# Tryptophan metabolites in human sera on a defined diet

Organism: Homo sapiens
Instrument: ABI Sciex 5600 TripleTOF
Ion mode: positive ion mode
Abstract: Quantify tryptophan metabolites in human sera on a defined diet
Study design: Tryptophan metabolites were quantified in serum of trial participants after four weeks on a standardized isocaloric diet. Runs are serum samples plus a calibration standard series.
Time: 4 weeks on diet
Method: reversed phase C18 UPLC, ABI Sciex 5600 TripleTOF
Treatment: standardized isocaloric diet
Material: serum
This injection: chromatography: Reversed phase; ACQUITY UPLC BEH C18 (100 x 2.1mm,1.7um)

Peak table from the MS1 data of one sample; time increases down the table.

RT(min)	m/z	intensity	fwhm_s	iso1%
1.08	187.078	1.2e3	7	-
1.11	229.180	3.5e3	16	15
1.11	170.110	1.4e3	18	-
1.15	54.012	9.5e3	9	-
1.15	130.098	4.5e3	12	7
1.15	219.121	3.5e3	14	-
1.15	84.087	1.8e3	9	-
1.15	267.090	1.8e3	9	-
1.15	96.969	1.3e3	9	-
1.15	158.977	1.3e3	9	-
1.15	130.979	1.2e3	9	-
1.19	79.027	2.4e4	7	6
1.23	64.002	3.2e3	9	-
1.23	185.050	1.7e3	7	-
1.27	206.010	2.6e3	11	-
1.27	234.009	2.4e3	18	-
1.31	132.114	1.2e4	11	-
1.31	86.103	1.2e4	11	-
1.73	294.189	1.7e3	16	16
1.73	276.176	1.5e3	14	-
1.77	86.067	1.9e3	12	13
1.80	129.082	1.2e3	11	12
1.84	128.082	2.7e3	11	-
1.84	109.086	1.4e3	9	-
1.88	155.097	1.8e3	11	-
2.00	232.181	2.0e3	14	24
2.07	192.085	1.2e3	9	-
2.26	120.091	6.2e4	9	16
2.26	166.103	5.9e4	9	14
2.26	103.063	6.9e3	9	-
2.26	149.075	3.2e3	9	11
2.26	131.062	3.0e3	9	13
2.26	107.058	1.5e3	9	-
2.65	352.356	1.3e3	23	38
2.69	328.178	2.3e3	9	-
2.69	310.165	1.8e3	9	-
2.76	100.084	1.3e4	7	-
2.84	198.145	4.2e3	14	-
2.84	87.087	3.0e3	7	-
2.84	204.031	1.4e3	7	-
3.03	188.090	6.1e4	7	24
3.03	205.120	3.5e4	7	21
3.03	146.075	5.7e3	7	15
3.03	159.108	3.6e3	7	14
3.03	132.093	1.8e3	7	-
3.26	246.198	3.7e3	14	-
3.38	185.149	6.0e3	9	-
3.38	352.357	4.7e3	7	-
3.38	353.360	1.9e3	7	13
3.38	210.947	1.2e3	14	-
3.38	126.103	1.1e3	7	-
3.41	79.027	1.7e3	28	4
3.49	181.091	3.4e4	7	-
3.53	130.979	2.4e3	106	9
3.64	100.084	1.9e3	7	-
3.64	272.166	1.4e3	9	-
3.80	164.087	1.2e3	9	-
3.95	188.090	4.2e3	9	15
3.95	333.184	1.7e3	7	-
4.10	227.114	3.1e3	7	-
4.10	151.090	2.3e3	9	-
4.30	112.966	2.0e3	51	-
4.30	305.194	1.5e3	12	-
4.33	156.117	1.7e3	12	-
4.45	195.109	1.4e4	9	-
4.45	197.150	1.8e3	11	-
4.64	275.174	1.3e4	7	-
4.72	279.203	2.1e3	7	-
4.76	217.131	3.4e3	7	12
4.79	105.042	6.6e3	7	-
4.79	180.085	3.4e3	9	-
4.79	212.115	1.6e3	14	-
4.91	130.062	1.9e3	9	-
4.91	117.945	1.3e3	21	-
5.06	187.116	2.1e3	7	-
5.14	195.102	5.9e3	11	-
5.14	114.101	2.0e3	11	-
5.14	120.091	1.8e3	11	-
5.25	227.115	3.0e3	9	-
5.41	209.102	3.6e3	12	25
5.41	258.049	1.5e3	12	-
5.41	123.092	1.4e3	9	-
5.41	114.101	1.4e3	9	-
5.41	231.150	1.2e3	14	-
5.41	271.148	1.2e3	18	-
5.41	187.116	1.2e3	14	-
5.56	285.165	5.1e3	14	-
5.56	152.123	2.7e3	7	-
5.56	153.107	2.1e3	9	-
5.56	316.099	1.9e3	14	24
5.56	228.158	1.8e3	9	-
5.56	169.104	1.4e3	16	-
5.56	135.094	1.4e3	7	-
5.60	170.135	1.6e4	7	-
5.60	210.134	9.0e3	7	-
5.60	142.137	2.7e3	7	-
5.60	188.148	2.0e3	7	-
5.71	158.978	3.2e3	48	-
5.71	96.969	3.0e3	85	-
5.71	285.165	2.8e3	7	-
5.94	120.091	2.5e3	7	-
5.94	166.103	1.4e3	9	-
5.94	148.090	1.1e3	7	-
6.06	194.136	3.3e3	9	19
6.10	155.122	3.2e3	11	16
6.10	109.111	1.6e3	11	-
6.14	199.166	1.1e4	7	-
6.14	172.151	6.6e3	9	16
6.14	182.137	4.5e3	7	-
6.17	201.134	1.4e4	9	-
6.17	241.132	1.0e4	9	12
6.25	286.235	7.1e3	7	27
6.33	201.134	2.7e3	9	-
6.33	233.119	2.6e3	7	-
6.33	241.132	2.4e3	9	-
6.33	188.091	2.3e3	11	-
6.33	130.077	1.6e3	11	-
6.40	299.175	4.7e3	9	28
6.44	197.138	1.9e3	9	-
6.52	241.132	5.6e3	7	-
6.52	201.134	2.0e3	12	-
6.52	89.947	1.4e3	11	-
6.52	299.179	1.3e3	11	-
6.63	303.210	3.9e3	7	-
6.71	239.119	1.8e3	9	-
6.75	299.180	6.2e3	9	26
6.75	153.039	1.5e3	11	-
6.75	173.099	1.3e3	9	-
6.83	301.154	4.1e3	9	-
6.86	184.153	6.5e3	11	-
7.25	176.089	2.6e3	7	-
7.25	130.077	2.3e3	7	-
7.25	132.057	1.2e3	9	-
7.29	301.155	3.5e3	7	-
7.29	96.969	2.9e3	16	-
7.29	319.166	1.3e3	9	-
7.32	185.134	1.9e3	14	-
7.40	171.119	4.0e3	9	-
7.40	125.107	3.1e3	9	-
7.40	195.120	2.4e3	16	-
7.40	109.110	1.1e3	11	-
7.51	255.150	1.0e4	11	-
7.51	215.151	8.2e3	11	-
7.51	233.165	4.2e3	11	-
7.51	256.154	3.3e3	9	-
7.51	129.067	2.8e3	14	-
7.51	216.155	2.8e3	11	17
7.51	327.116	2.6e3	11	-
7.51	197.139	2.2e3	11	11
7.51	286.084	2.2e3	9	30
7.51	186.169	1.9e3	16	17
7.51	271.122	1.3e3	7	-
7.51	111.054	1.1e3	11	-
7.55	310.238	5.0e3	9	-
7.63	301.155	6.6e3	7	-
7.67	273.201	1.2e4	7	-
7.67	313.199	1.2e4	9	-
7.67	255.188	8.9e3	9	-
7.67	344.133	6.2e3	12	-
7.67	256.192	3.6e3	7	-
7.67	169.103	2.8e3	11	14
7.71	152.031	4.9e3	7	-
7.71	195.120	1.8e3	9	-
7.71	109.111	1.1e3	9	-
7.74	158.977	2.5e3	74	-
7.90	130.979	1.8e3	74	-
7.90	166.103	1.5e3	12	-
7.90	139.125	1.2e3	12	-
8.01	333.185	3.0e4	7	18
8.01	259.184	1.2e3	16	-
8.17	198.170	1.8e4	7	-
8.20	112.966	1.9e3	71	-
8.28	269.207	1.3e3	14	-
8.32	299.174	4.7e3	9	28
8.36	139.124	1.5e3	7	-
8.47	333.185	2.9e4	7	22
8.47	349.173	1.8e3	7	-
8.55	367.185	3.4e4	9	23
8.55	299.175	8.7e3	9	19
8.55	389.170	3.2e3	9	-
8.55	341.134	2.3e3	7	20
8.59	331.245	5.9e3	12	-
8.59	313.200	1.9e3	9	-
8.59	273.201	1.2e3	9	14
8.66	229.169	4.8e4	14	-
8.66	269.167	4.0e4	16	25
8.66	230.172	1.6e4	9	24
8.66	247.183	8.7e3	14	-
8.66	171.119	7.9e3	9	13
8.66	300.101	5.2e3	12	26
8.66	125.107	3.4e3	9	-
8.66	285.138	2.8e3	16	-
8.66	211.156	2.3e3	11	-
8.66	228.450	1.8e3	18	-
8.66	303.111	1.8e3	9	-
8.66	315.171	1.2e3	9	-
8.70	234.173	2.2e3	11	-
8.70	212.187	1.3e3	16	-
8.74	249.186	1.4e4	11	-
8.74	200.186	4.3e3	11	-
8.82	229.169	7.4e4	7	20
8.82	269.167	6.3e4	7	19
8.82	300.102	1.0e4	7	21
8.82	171.119	6.8e3	9	-
8.82	125.108	3.2e3	9	-
8.82	303.110	2.3e3	7	-
8.82	291.153	1.4e3	21	-
8.89	367.185	2.9e4	9	-
8.89	292.223	4.0e3	14	23
8.93	314.271	2.6e3	9	24
9.05	222.171	4.4e3	14	19
9.05	200.187	3.2e3	11	17
9.05	183.158	1.3e3	11	11
9.16	363.261	5.0e3	7	-
9.35	212.188	2.7e4	7	-
9.35	252.186	1.2e4	9	-
9.35	230.201	7.5e3	9	-
9.35	295.186	3.0e3	21	-
9.35	194.175	2.8e3	9	-
9.35	273.201	1.2e3	9	-
9.43	223.119	6.3e3	7	-
9.43	201.135	2.0e3	7	-
9.55	96.969	2.8e3	62	-
9.55	158.977	2.7e3	53	14
9.55	130.979	1.6e3	55	-
9.55	112.966	1.6e3	60	-
9.55	352.287	1.4e3	14	13
9.55	236.190	1.4e3	12	-
9.55	117.945	1.2e3	55	-
9.55	124.976	1.1e3	55	-
9.58	301.238	1.5e3	14	-
9.70	283.185	1.8e4	7	-
9.70	243.186	1.6e4	7	28
9.70	284.188	6.0e3	9	-
9.70	157.102	4.0e3	7	-
9.70	315.172	1.9e3	7	-
9.70	225.174	1.5e3	9	-
9.74	328.288	1.2e3	14	-
9.89	243.187	2.4e4	9	-
9.89	327.218	2.2e4	12	18
9.89	283.185	1.7e4	9	16
9.89	287.220	1.4e4	9	18
9.89	350.297	2.2e3	18	-
9.89	261.201	1.4e3	12	-
9.89	229.169	1.4e3	18	-
9.97	241.218	1.7e4	7	-
9.97	263.204	1.2e4	7	-
9.97	214.204	3.9e3	7	16
9.97	224.190	2.8e3	7	-
9.97	285.251	2.2e3	9	-
10.01	225.135	4.5e3	14	-
10.01	185.137	3.2e3	9	-
10.01	315.172	2.5e3	9	20
10.01	125.108	1.5e3	14	-
10.04	199.154	2.2e3	7	-
10.04	239.152	1.3e3	9	-
10.20	383.340	1.8e3	14	-
10.35	315.172	3.2e3	9	25
10.43	277.074	2.5e4	9	-
10.43	236.189	9.8e3	14	15
10.43	214.204	8.0e3	11	16
10.43	237.136	1.3e3	9	-
10.43	213.170	1.2e3	11	-
10.47	197.175	2.1e3	11	-
10.50	226.205	1.5e4	11	18
10.50	266.204	7.1e3	9	-
10.50	244.219	5.0e3	9	-
10.58	355.253	1.3e3	18	-
10.70	274.307	2.5e3	7	-
10.70	341.235	1.4e3	14	-
10.73	369.236	6.0e3	9	-
10.73	427.248	5.1e3	11	-
10.73	342.306	2.3e3	11	-
10.81	297.202	1.6e5	7	32
10.81	257.204	1.4e5	7	-
10.81	275.217	1.3e5	7	-
10.81	258.208	5.9e4	7	11
10.81	171.119	2.2e4	9	-
10.81	239.191	6.1e3	7	-
10.81	125.107	4.9e3	7	-
10.81	221.178	1.6e3	9	-
10.85	328.136	8.5e3	7	-
10.85	320.282	5.4e3	11	-
10.85	331.145	2.1e3	9	-
10.85	319.187	1.6e3	9	-
10.93	315.172	3.9e3	7	27
10.93	290.303	2.1e3	7	-
10.93	181.105	1.8e3	7	-
10.96	130.978	1.4e3	34	-
11.00	246.180	4.3e3	9	-
11.00	341.236	2.1e3	16	-
11.08	257.204	3.1e4	9	15
11.08	297.203	2.5e4	9	14
11.08	255.236	1.8e4	11	-
11.08	328.136	2.8e3	11	-
11.08	228.222	2.0e3	16	-
11.08	275.217	1.7e3	11	-
11.08	199.154	1.1e3	11	-
11.12	324.217	1.2e3	14	25
11.16	283.185	4.3e3	7	-
11.16	243.186	1.8e3	21	-
11.16	441.264	1.8e3	18	-
11.16	401.267	1.5e3	9	-
11.19	96.969	2.4e3	28	11
11.19	158.977	2.0e3	30	12
11.19	262.206	1.5e3	14	-
11.19	240.222	1.2e3	12	-
11.23	112.966	1.4e3	30	-
11.23	242.312	1.3e3	7	-
11.50	311.184	1.7e3	9	-
11.54	441.265	2.7e3	14	29
11.54	485.298	1.5e3	9	-
11.54	278.205	1.4e3	12	-
11.54	445.300	1.3e3	9	31
11.58	368.324	4.3e3	9	-
11.58	240.223	3.1e3	9	-
11.58	356.323	3.0e3	9	26
11.58	401.266	1.5e3	14	34
11.65	344.321	4.4e3	7	-
11.65	158.170	1.4e3	9	-
11.69	250.206	6.4e3	11	21
11.69	310.274	1.4e3	11	-
11.73	355.252	1.9e4	11	25
11.73	228.221	6.5e3	11	16
11.73	229.169	4.3e3	9	16
11.73	378.331	1.6e3	11	-
11.73	266.204	1.1e3	11	-
11.77	315.254	8.8e3	9	28
11.81	336.292	3.5e3	9	-
11.81	292.223	2.3e3	14	-
11.81	296.294	2.0e3	7	-
11.85	257.101	2.2e3	14	19
11.85	429.301	1.7e3	7	22
11.85	469.300	1.7e3	7	-
11.88	311.220	5.7e4	7	19
11.88	271.222	3.7e4	7	18
11.88	289.236	1.8e4	9	18
11.88	145.136	2.8e3	9	9
11.88	185.137	1.3e3	7	-
11.92	383.251	1.9e3	25	31
11.92	414.352	1.2e3	14	-
11.96	211.156	2.0e3	7	-
11.96	251.154	1.8e3	7	-
12.00	299.175	1.5e3	11	-
12.00	255.188	1.2e3	14	-
12.04	455.283	1.0e4	9	23
12.04	415.286	5.2e3	9	25
12.04	336.292	2.6e3	11	-
12.04	313.287	1.9e3	7	-
12.04	358.338	1.7e3	11	35
12.04	296.293	1.2e3	11	-
12.08	311.221	3.2e3	9	-
12.08	271.223	3.1e3	9	-
12.08	227.190	1.4e3	9	-
12.11	54.012	1.6e4	25	-
12.11	334.276	2.4e3	32	-
12.11	121.112	1.5e3	12	-
12.19	370.342	2.6e3	12	-
12.23	443.320	1.6e4	12	-
12.23	483.318	1.3e4	9	-
12.23	425.307	5.0e3	16	-
12.23	245.107	3.8e3	7	-
12.23	462.338	1.4e3	14	-
12.23	149.038	1.1e3	25	-
12.31	350.296	1.5e3	25	26
12.34	254.240	4.5e3	7	-
12.34	294.238	3.7e3	11	-
12.34	397.269	2.6e3	11	28
12.38	352.290	1.8e3	34	-
12.38	255.242	1.7e3	21	-
12.38	357.270	1.5e3	16	-
12.42	229.170	1.2e4	11	-
12.42	251.155	2.3e3	14	-
12.42	292.224	1.7e3	7	-
12.46	369.271	6.9e3	9	-
12.46	329.272	2.6e3	11	-
12.46	350.275	1.4e3	21	-
12.54	325.238	2.4e4	9	-
12.54	285.240	1.8e4	7	-
12.54	429.303	1.0e4	12	25
12.54	469.300	8.9e3	12	22
12.54	303.254	7.7e3	9	-
12.54	480.274	3.1e3	9	-
12.54	242.239	3.0e3	14	-
12.54	264.224	2.9e3	14	-
12.54	411.288	1.4e3	16	-
12.54	343.326	1.4e3	23	-
12.54	389.303	1.3e3	14	-
12.57	414.352	2.8e3	12	-
12.61	294.278	1.5e3	23	-
12.69	339.219	9.9e3	9	24
12.69	299.220	4.8e3	9	-
12.69	257.204	2.4e3	9	20
12.73	432.366	1.3e4	7	30
12.73	472.364	8.4e3	11	31
12.73	251.157	5.8e3	7	-
12.77	443.320	1.3e4	9	27
12.77	483.318	1.1e4	9	28
12.77	378.288	1.1e4	9	23
12.77	417.301	6.8e3	7	23
